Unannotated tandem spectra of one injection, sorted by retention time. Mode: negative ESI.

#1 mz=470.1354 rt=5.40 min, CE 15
mz 113.0222 intensity 100
mz 177.1112 intensity 70
mz 179.9518 intensity 98
mz 196.0212 intensity 58
mz 244.1333 intensity 70
mz 271.8723 intensity 64
mz 366.8067 intensity 72
mz 409.0485 intensity 50
mz 413.1566 intensity 66
mz 470.1312 intensity 73

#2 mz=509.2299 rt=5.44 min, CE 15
mz 93.8708 intensity 7
mz 115.0281 intensity 7
mz 153.0686 intensity 10
mz 175.0220 intensity 10
mz 333.2030 intensity 100
mz 333.7505 intensity 9
mz 334.2035 intensity 46
mz 335.2128 intensity 9
mz 346.7040 intensity 11
mz 409.8904 intensity 14

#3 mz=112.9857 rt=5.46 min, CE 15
mz 99.9247 intensity 100

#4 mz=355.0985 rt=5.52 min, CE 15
mz 92.0265 intensity 10
mz 112.9367 intensity 6
mz 123.0410 intensity 7
mz 136.0174 intensity 12
mz 137.0239 intensity 10
mz 165.0557 intensity 9
mz 175.0700 intensity 8
mz 179.0711 intensity 100
mz 217.0971 intensity 7
mz 221.0769 intensity 18

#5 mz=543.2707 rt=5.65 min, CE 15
mz 148.0558 intensity 3
mz 163.0745 intensity 2
mz 278.0585 intensity 3
mz 301.1440 intensity 2
mz 320.0916 intensity 4
mz 337.2298 intensity 2
mz 339.1008 intensity 2
mz 437.0460 intensity 2
mz 461.1307 intensity 9
mz 543.2713 intensity 100

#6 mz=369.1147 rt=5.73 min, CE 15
mz 85.0294 intensity 5
mz 95.0149 intensity 5
mz 135.0457 intensity 59
mz 153.1632 intensity 4
mz 163.0393 intensity 100
mz 164.0435 intensity 17
mz 178.0628 intensity 41
mz 179.0674 intensity 9
mz 180.0667 intensity 10
mz 193.0866 intensity 22

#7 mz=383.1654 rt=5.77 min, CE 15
mz 113.0230 intensity 17
mz 165.1275 intensity 15
mz 191.1069 intensity 9
mz 219.0808 intensity 10
mz 223.1764 intensity 13
mz 225.8667 intensity 18
mz 243.8772 intensity 8
mz 274.7357 intensity 10
mz 341.1584 intensity 10
mz 383.1628 intensity 100

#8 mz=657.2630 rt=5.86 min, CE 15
mz 112.9838 intensity 42
mz 174.9531 intensity 49
mz 248.9559 intensity 47
mz 357.0002 intensity 82
mz 401.8682 intensity 45
mz 411.2286 intensity 92
mz 424.7678 intensity 86
mz 426.7542 intensity 41
mz 477.1959 intensity 39
mz 595.5875 intensity 100

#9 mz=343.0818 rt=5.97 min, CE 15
mz 137.0615 intensity 6
mz 149.0605 intensity 65
mz 150.0666 intensity 6
mz 165.0551 intensity 7
mz 219.1376 intensity 41
mz 220.1403 intensity 7
mz 229.0164 intensity 54
mz 230.0190 intensity 8
mz 263.1278 intensity 5
mz 343.0820 intensity 100

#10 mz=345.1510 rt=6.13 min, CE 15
mz 55.0196 intensity 100
mz 136.0508 intensity 65
mz 161.0594 intensity 62
mz 170.1252 intensity 67
mz 192.0373 intensity 60
mz 245.1279 intensity 65
mz 257.8835 intensity 83
mz 277.0814 intensity 94
mz 286.0073 intensity 71
mz 345.1492 intensity 67

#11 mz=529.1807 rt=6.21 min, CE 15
mz 223.0926 intensity 18
mz 271.1188 intensity 16
mz 272.1190 intensity 14
mz 286.1439 intensity 27
mz 341.1562 intensity 27
mz 385.1820 intensity 26
mz 457.1777 intensity 68
mz 462.1726 intensity 21
mz 529.1777 intensity 52
mz 529.1854 intensity 100

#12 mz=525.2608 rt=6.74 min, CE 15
mz 74.0245 intensity 4
mz 96.9595 intensity 4
mz 319.2236 intensity 6
mz 402.2955 intensity 3
mz 446.2835 intensity 100
mz 447.2868 intensity 30
mz 448.2922 intensity 5
mz 461.2139 intensity 4
mz 525.2604 intensity 49

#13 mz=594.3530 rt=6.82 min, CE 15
mz 174.0026 intensity 3
mz 211.0854 intensity 3
mz 371.0068 intensity 3
mz 373.2675 intensity 3
mz 389.2610 intensity 4
mz 391.2781 intensity 31
mz 392.2808 intensity 9
mz 459.1848 intensity 4
mz 462.9557 intensity 3
mz 594.3521 intensity 100

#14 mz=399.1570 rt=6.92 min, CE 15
mz 85.0296 intensity 3
mz 164.1202 intensity 4
mz 171.0622 intensity 3
mz 199.0909 intensity 3
mz 252.2745 intensity 2
mz 331.1723 intensity 100
mz 332.0137 intensity 3
mz 332.1759 intensity 20
mz 365.2112 intensity 3
mz 371.8722 intensity 3

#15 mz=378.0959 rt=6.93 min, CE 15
mz 143.1067 intensity 8
mz 178.1226 intensity 12
mz 185.0607 intensity 7
mz 201.9935 intensity 5
mz 213.0548 intensity 4
mz 214.0575 intensity 4
mz 298.1410 intensity 100
mz 299.1460 intensity 36
mz 331.1707 intensity 4
mz 378.0979 intensity 10

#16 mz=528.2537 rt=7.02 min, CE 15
mz 74.0253 intensity 3
mz 96.9604 intensity 4
mz 355.1439 intensity 2
mz 386.3011 intensity 4
mz 402.2965 intensity 4
mz 404.3086 intensity 5
mz 448.2989 intensity 100
mz 449.3026 intensity 31
mz 450.3050 intensity 4
mz 528.2538 intensity 58

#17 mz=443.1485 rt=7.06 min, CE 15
mz 85.0292 intensity 7
mz 113.0240 intensity 8
mz 177.1284 intensity 3
mz 179.1429 intensity 39
mz 180.1467 intensity 6
mz 193.0343 intensity 6
mz 223.1322 intensity 100
mz 224.1362 intensity 15
mz 267.1215 intensity 48
mz 268.1242 intensity 8

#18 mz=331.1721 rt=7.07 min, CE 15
mz 58.9987 intensity 23
mz 147.0461 intensity 25
mz 151.0402 intensity 22
mz 153.1325 intensity 63
mz 226.0854 intensity 22
mz 245.0662 intensity 19
mz 245.1142 intensity 79
mz 271.1481 intensity 26
mz 284.0543 intensity 22
mz 331.1703 intensity 100

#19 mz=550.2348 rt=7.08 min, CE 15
mz 96.9609 intensity 5
mz 162.0235 intensity 2
mz 169.1242 intensity 1
mz 377.2603 intensity 2
mz 377.2682 intensity 3
mz 430.2890 intensity 2
mz 431.2950 intensity 1
mz 483.2133 intensity 1
mz 530.0988 intensity 1
mz 550.2356 intensity 100

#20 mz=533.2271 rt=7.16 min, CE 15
mz 75.0087 intensity 4
mz 85.0298 intensity 4
mz 157.0125 intensity 2
mz 342.1879 intensity 3
mz 447.2297 intensity 5
mz 465.2417 intensity 100
mz 466.2447 intensity 25
mz 467.2521 intensity 2
mz 468.2472 intensity 3
mz 533.2272 intensity 13

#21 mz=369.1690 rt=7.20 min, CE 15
mz 96.9604 intensity 20
mz 98.9570 intensity 1
mz 113.0235 intensity 1
mz 369.1689 intensity 100

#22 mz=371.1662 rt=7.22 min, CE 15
mz 96.9600 intensity 34
mz 97.9590 intensity 2
mz 98.9557 intensity 7
mz 99.0091 intensity 2
mz 99.1380 intensity 3
mz 193.0368 intensity 2
mz 197.1535 intensity 1
mz 324.1447 intensity 2
mz 332.8613 intensity 2
mz 371.1661 intensity 100

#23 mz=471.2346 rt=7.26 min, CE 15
mz 96.9604 intensity 7
mz 471.2346 intensity 100

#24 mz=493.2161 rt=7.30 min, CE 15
mz 113.0247 intensity 9
mz 275.1976 intensity 7
mz 319.2191 intensity 10
mz 319.2255 intensity 9
mz 321.1081 intensity 6
mz 446.2833 intensity 100
mz 447.2805 intensity 18
mz 447.2903 intensity 22
mz 448.2940 intensity 12
mz 493.2162 intensity 27

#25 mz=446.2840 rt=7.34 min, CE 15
mz 56.0516 intensity 1
mz 74.0245 intensity 1
mz 113.0221 intensity 1
mz 192.8885 intensity 1
mz 274.1034 intensity 1
mz 297.1801 intensity 2
mz 322.1664 intensity 2
mz 402.2947 intensity 2
mz 404.1119 intensity 1
mz 446.2847 intensity 100

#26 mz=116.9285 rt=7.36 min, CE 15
mz 82.0093 intensity 76
mz 85.8999 intensity 25
mz 90.8904 intensity 53
mz 99.9250 intensity 100
mz 99.9289 intensity 19
mz 100.9264 intensity 79
mz 101.9230 intensity 31
mz 116.9269 intensity 53

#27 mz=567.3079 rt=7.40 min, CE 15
mz 230.2098 intensity 3
mz 319.8408 intensity 3
mz 391.2914 intensity 3
mz 392.2856 intensity 4
mz 443.1557 intensity 4
mz 497.1234 intensity 3
mz 505.3080 intensity 4
mz 543.8024 intensity 4
mz 550.2967 intensity 4
mz 567.3069 intensity 100

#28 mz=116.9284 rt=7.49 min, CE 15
mz 99.9257 intensity 100
mz 101.2544 intensity 7
mz 116.9288 intensity 32

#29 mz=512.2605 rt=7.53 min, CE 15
mz 74.0251 intensity 2
mz 388.3169 intensity 8
mz 432.3053 intensity 100
mz 433.3089 intensity 30
mz 434.3127 intensity 4
mz 512.2605 intensity 87

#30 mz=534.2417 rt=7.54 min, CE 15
mz 96.9605 intensity 8
mz 118.9428 intensity 1
mz 249.1103 intensity 1
mz 329.1682 intensity 1
mz 414.2943 intensity 2
mz 433.1906 intensity 1
mz 437.2311 intensity 1
mz 439.2453 intensity 2
mz 483.8358 intensity 1
mz 534.2415 intensity 100

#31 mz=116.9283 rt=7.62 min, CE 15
mz 54.8091 intensity 42
mz 69.1275 intensity 20
mz 99.9245 intensity 100
mz 100.6864 intensity 15
mz 100.9259 intensity 35
mz 116.9278 intensity 52

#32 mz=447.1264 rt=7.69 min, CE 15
mz 121.9461 intensity 13
mz 227.0012 intensity 12
mz 232.8282 intensity 9
mz 271.2257 intensity 8
mz 279.0549 intensity 10
mz 318.7967 intensity 12
mz 381.2259 intensity 11
mz 403.2596 intensity 11
mz 443.3260 intensity 15
mz 447.1270 intensity 100

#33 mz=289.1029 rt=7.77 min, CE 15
mz 79.9566 intensity 18
mz 80.9803 intensity 12
mz 96.9615 intensity 100
mz 132.9974 intensity 19
mz 195.9296 intensity 13
mz 196.9425 intensity 41
mz 198.0562 intensity 17
mz 232.1059 intensity 19
mz 248.1617 intensity 14
mz 280.0881 intensity 13

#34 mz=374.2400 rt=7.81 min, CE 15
mz 88.0742 intensity 3
mz 132.9046 intensity 5
mz 232.1051 intensity 16
mz 289.8368 intensity 3
mz 290.1854 intensity 6
mz 291.1903 intensity 7
mz 309.3467 intensity 6
mz 316.1622 intensity 6
mz 359.2397 intensity 6
mz 374.2404 intensity 100

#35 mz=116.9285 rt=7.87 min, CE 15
mz 60.0787 intensity 8
mz 68.9169 intensity 11
mz 73.0780 intensity 24
mz 83.9294 intensity 8
mz 94.9553 intensity 10
mz 99.9270 intensity 100
mz 100.8578 intensity 11
mz 101.0535 intensity 11
mz 116.9299 intensity 27

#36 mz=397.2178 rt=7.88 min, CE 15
mz 129.0218 intensity 25
mz 148.9184 intensity 27
mz 175.0171 intensity 34
mz 211.0173 intensity 30
mz 279.1915 intensity 32
mz 341.1153 intensity 26
mz 351.1024 intensity 24
mz 369.1037 intensity 26
mz 370.1169 intensity 28
mz 397.2181 intensity 100

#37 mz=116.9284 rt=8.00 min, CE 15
mz 98.0372 intensity 5
mz 98.0411 intensity 9
mz 99.9259 intensity 100
mz 116.9272 intensity 9

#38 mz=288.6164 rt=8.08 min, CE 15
mz 89.0634 intensity 52
mz 121.0298 intensity 48
mz 138.9118 intensity 54
mz 162.0534 intensity 100
mz 162.9211 intensity 54
mz 199.2253 intensity 58
mz 261.9037 intensity 77
mz 263.9233 intensity 52
mz 269.9493 intensity 80
mz 283.3369 intensity 51

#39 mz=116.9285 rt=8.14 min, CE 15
mz 69.9008 intensity 6
mz 74.0791 intensity 13
mz 99.9256 intensity 100
mz 100.1216 intensity 14
mz 100.1284 intensity 7
mz 100.9269 intensity 6
mz 101.9274 intensity 10
mz 101.9331 intensity 6
mz 116.9282 intensity 14

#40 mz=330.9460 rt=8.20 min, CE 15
mz 132.9989 intensity 19
mz 134.0061 intensity 8
mz 164.9702 intensity 3
mz 196.9423 intensity 100
mz 197.9420 intensity 4
mz 198.9390 intensity 13
mz 267.0033 intensity 3
mz 297.9655 intensity 3
mz 298.9738 intensity 3
mz 330.9454 intensity 52

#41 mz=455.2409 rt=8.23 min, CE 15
mz 96.9605 intensity 6
mz 122.9318 intensity 1
mz 184.8958 intensity 1
mz 277.7224 intensity 2
mz 325.0228 intensity 1
mz 357.2778 intensity 2
mz 411.1156 intensity 1
mz 411.1812 intensity 1
mz 442.4569 intensity 1
mz 455.2403 intensity 100

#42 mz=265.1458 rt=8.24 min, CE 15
mz 95.9499 intensity 16
mz 96.9595 intensity 91
mz 96.9638 intensity 18
mz 116.9208 intensity 19
mz 218.9884 intensity 17
mz 253.0498 intensity 48
mz 265.1461 intensity 100

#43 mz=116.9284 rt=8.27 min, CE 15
mz 80.9035 intensity 13
mz 99.9265 intensity 58
mz 100.9242 intensity 52
mz 103.9841 intensity 47
mz 116.9285 intensity 100

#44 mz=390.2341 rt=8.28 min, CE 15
mz 140.8887 intensity 5
mz 175.0134 intensity 14
mz 183.0098 intensity 14
mz 248.1026 intensity 14
mz 314.1521 intensity 5
mz 325.1774 intensity 17
mz 335.1469 intensity 5
mz 339.2241 intensity 6
mz 372.2238 intensity 15
mz 390.2342 intensity 100

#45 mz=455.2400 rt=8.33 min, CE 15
mz 88.1005 intensity 5
mz 96.9600 intensity 18
mz 187.8228 intensity 14
mz 201.1882 intensity 7
mz 240.2420 intensity 6
mz 253.2141 intensity 5
mz 274.8846 intensity 7
mz 380.1721 intensity 9
mz 380.7769 intensity 10
mz 455.2401 intensity 100

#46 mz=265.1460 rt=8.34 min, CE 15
mz 79.9575 intensity 15
mz 96.9479 intensity 13
mz 96.9599 intensity 86
mz 98.9568 intensity 31
mz 99.9259 intensity 13
mz 106.9258 intensity 14
mz 118.8983 intensity 16
mz 222.0126 intensity 16
mz 252.0491 intensity 37
mz 265.1458 intensity 100

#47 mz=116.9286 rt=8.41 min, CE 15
mz 69.0585 intensity 9
mz 72.9904 intensity 17
mz 73.8764 intensity 9
mz 99.9264 intensity 100
mz 104.8755 intensity 15
mz 116.9285 intensity 55

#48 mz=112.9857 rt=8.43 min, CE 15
mz 83.1456 intensity 7
mz 97.9342 intensity 6
mz 99.9260 intensity 100
mz 101.3603 intensity 8

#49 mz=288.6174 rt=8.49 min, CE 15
mz 100.9365 intensity 67
mz 166.8647 intensity 83
mz 208.8631 intensity 100
mz 234.0685 intensity 83

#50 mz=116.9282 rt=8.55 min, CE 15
mz 58.0838 intensity 28
mz 64.9914 intensity 67
mz 91.9437 intensity 22
mz 99.9253 intensity 100
mz 99.9310 intensity 13
mz 116.9297 intensity 86

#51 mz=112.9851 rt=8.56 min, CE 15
mz 99.9260 intensity 100

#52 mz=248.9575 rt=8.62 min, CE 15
mz 112.9831 intensity 40
mz 116.9302 intensity 100
mz 126.9059 intensity 29
mz 213.8526 intensity 60

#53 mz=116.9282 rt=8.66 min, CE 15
mz 64.9061 intensity 25
mz 66.0574 intensity 16
mz 72.0328 intensity 28
mz 83.0872 intensity 17
mz 93.0651 intensity 29
mz 99.9262 intensity 100
mz 100.9258 intensity 15
mz 101.9265 intensity 15
mz 109.0124 intensity 30
mz 116.9278 intensity 61

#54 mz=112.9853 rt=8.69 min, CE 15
mz 99.9242 intensity 100

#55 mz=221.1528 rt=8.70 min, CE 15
mz 99.9247 intensity 70
mz 148.8966 intensity 100
mz 155.9533 intensity 70

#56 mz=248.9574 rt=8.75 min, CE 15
mz 159.9584 intensity 44
mz 183.1316 intensity 100

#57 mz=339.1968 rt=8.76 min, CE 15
mz 138.9088 intensity 10
mz 164.0151 intensity 16
mz 183.0096 intensity 43
mz 184.0083 intensity 11
mz 185.0075 intensity 11
mz 197.0256 intensity 10
mz 256.9977 intensity 8
mz 309.1429 intensity 8
mz 315.2420 intensity 11
mz 339.1951 intensity 100

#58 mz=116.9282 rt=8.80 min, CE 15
mz 51.3355 intensity 23
mz 51.5467 intensity 18
mz 57.7687 intensity 12
mz 59.3550 intensity 18
mz 72.7415 intensity 11
mz 77.5007 intensity 13
mz 84.6002 intensity 17
mz 99.9256 intensity 100
mz 100.9256 intensity 11
mz 116.9273 intensity 47

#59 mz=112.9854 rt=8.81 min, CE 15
mz 99.9245 intensity 100
mz 99.9289 intensity 21
mz 100.0274 intensity 12
mz 100.1213 intensity 20

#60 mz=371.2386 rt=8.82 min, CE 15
mz 165.8983 intensity 8
mz 174.8610 intensity 6
mz 201.1673 intensity 16
mz 219.8863 intensity 8
mz 297.2326 intensity 17
mz 297.2414 intensity 18
mz 305.1328 intensity 7
mz 313.2269 intensity 10
mz 315.2528 intensity 100
mz 316.2457 intensity 7

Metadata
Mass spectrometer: Waters SYNAPT G2-S
